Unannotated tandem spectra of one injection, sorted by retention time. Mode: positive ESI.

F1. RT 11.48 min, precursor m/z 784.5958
mass/charge: 135.116, 149.135, 155.104, 163.145, 181.119, 184.074, 185.075, 186.077, 195.138, 204.181, 215.175, 222.156, 229.195, 235.165, 247.171, 249.183, 311.274, 321.262, 322.264, 339.267, 340.263, 357.278, 358.282, 359.284, 375.285, 468.352, 713.537, 714.544
intensity: 14, 16, 15, 16, 17, 494, 28, 25, 37, 17, 15, 15, 29, 18, 18, 15, 17, 18, 16, 101, 28, 1000, 287, 28, 16, 15, 28, 15

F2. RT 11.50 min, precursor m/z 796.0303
mass/charge: 149.123, 165.091, 184.071, 203.178, 311.145, 312.285, 325.287, 333.205, 339.274, 351.315, 357.279, 358.274, 359.285, 369.318, 387.325, 412.185, 413.164, 413.208, 415.188, 429.198, 430.196, 468.357, 473.244, 520.502, 538.516, 539.520, 792.576, 793.578
intensity: 54, 61, 453, 58, 61, 99, 66, 56, 133, 79, 1000, 218, 62, 94, 169, 54, 75, 69, 57, 66, 76, 67, 61, 54, 756, 169, 150, 128

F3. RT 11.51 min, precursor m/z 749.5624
mass/charge: 97.103, 148.996, 184.072, 185.083, 195.137, 215.183, 217.193, 221.155, 239.241, 247.173, 261.178, 339.269, 357.278, 358.283, 575.501, 621.480, 622.473, 747.534
intensity: 50, 60, 82, 51, 49, 86, 68, 74, 47, 70, 93, 68, 1000, 333, 99, 72, 50, 79

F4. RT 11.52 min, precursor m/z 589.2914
mass/charge: 123.044, 133.081, 135.114, 147.117, 158.128, 159.112, 191.182, 219.101, 239.093, 242.139, 273.159, 274.156, 275.155, 279.234, 288.151, 290.961, 299.138, 301.155, 302.156, 303.157, 355.068, 478.419, 515.261, 558.023, 559.016, 586.074, 587.436, 587.541
intensity: 20, 20, 16, 18, 13, 20, 13, 16, 14, 20, 23, 13, 16, 13, 67, 14, 124, 1000, 192, 14, 15, 14, 17, 17, 17, 15, 22, 13

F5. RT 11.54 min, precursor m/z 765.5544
mass/charge: 133.100, 135.115, 161.129, 163.147, 175.147, 181.122, 184.070, 189.164, 193.121, 195.136, 207.139, 215.178, 221.153, 229.195, 243.213, 247.169, 261.184, 275.198, 321.260, 337.253, 339.266, 340.276, 355.263, 356.268, 357.278, 358.283, 373.273, 374.280
intensity: 13, 15, 19, 23, 20, 15, 15, 16, 14, 29, 15, 43, 28, 17, 14, 31, 34, 37, 16, 47, 64, 15, 160, 34, 1000, 190, 56, 16

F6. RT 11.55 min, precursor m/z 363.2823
mass/charge: 105.067, 109.064, 123.079, 123.117, 147.113, 179.105, 179.143, 180.147, 187.078, 193.160
intensity: 78, 116, 203, 70, 48, 64, 1000, 135, 51, 118

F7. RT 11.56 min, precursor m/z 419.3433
mass/charge: 94.045, 95.084, 109.061, 109.101, 121.062, 135.038, 135.081, 137.059, 138.064, 139.069, 149.057, 149.105, 150.064, 151.075, 152.060, 159.081, 161.058, 163.072, 175.075, 176.080, 177.090, 178.094, 189.043, 189.087, 191.104, 192.113, 205.121, 295.295
intensity: 23, 54, 34, 40, 73, 26, 35, 543, 44, 20, 37, 27, 153, 80, 23, 57, 33, 66, 90, 34, 1000, 90, 26, 37, 132, 46, 24, 22

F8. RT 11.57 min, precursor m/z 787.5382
mass/charge: 123.043, 181.051, 181.081, 184.035, 184.072, 185.075, 186.078, 209.077, 275.212, 295.122, 311.154, 355.268, 357.275, 358.269, 413.269, 486.267, 505.297, 586.475, 739.442, 785.561, 787.548
intensity: 84, 57, 72, 79, 1000, 99, 57, 72, 51, 54, 52, 64, 101, 56, 58, 55, 49, 58, 58, 55, 917

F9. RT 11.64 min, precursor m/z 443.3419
mass/charge: 95.083, 121.102, 122.031, 137.093, 149.095, 164.087, 165.050, 165.090, 166.093, 175.109, 175.145, 191.106, 205.125, 206.127, 209.186, 231.140, 282.056
intensity: 65, 54, 38, 41, 77, 76, 43, 1000, 98, 100, 44, 46, 281, 58, 58, 45, 42

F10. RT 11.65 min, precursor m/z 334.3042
mass/charge: 81.070, 95.061, 98.059, 123.118, 124.076, 140.109, 189.003, 280.305, 334.309
intensity: 66, 34, 169, 40, 146, 42, 34, 59, 1000

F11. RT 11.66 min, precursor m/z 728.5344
mass/charge: 147.116, 161.132, 175.146, 183.046, 184.073, 201.163, 227.178, 243.212, 245.154, 257.152, 263.234, 299.254, 309.256, 319.251, 337.255, 338.261, 355.264, 356.269, 357.282, 411.279, 412.292, 430.295, 431.299, 599.492, 600.514, 601.514, 685.435, 686.433
intensity: 59, 84, 76, 72, 1000, 69, 58, 56, 83, 69, 115, 106, 168, 62, 218, 71, 226, 103, 214, 77, 58, 234, 134, 118, 93, 68, 160, 106

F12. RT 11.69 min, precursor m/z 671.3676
mass/charge: 123.038, 161.127, 163.120, 184.078, 195.004, 195.095, 208.064, 249.183, 277.178, 281.115, 288.036, 306.279, 307.283, 316.072, 334.081, 343.181, 364.107, 502.456, 639.355, 639.404, 640.356, 641.342
intensity: 34, 26, 27, 40, 39, 34, 30, 26, 70, 26, 77, 1000, 245, 39, 200, 32, 47, 39, 106, 30, 41, 27

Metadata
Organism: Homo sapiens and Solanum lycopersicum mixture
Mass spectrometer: maXis
This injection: serum percent: 0; material: mixture of human serum (NIST SRM 1950), human fecal extracts and tomato seedling extract; extract: 70/30 methanol/water, SPE Oasis HLB
Project: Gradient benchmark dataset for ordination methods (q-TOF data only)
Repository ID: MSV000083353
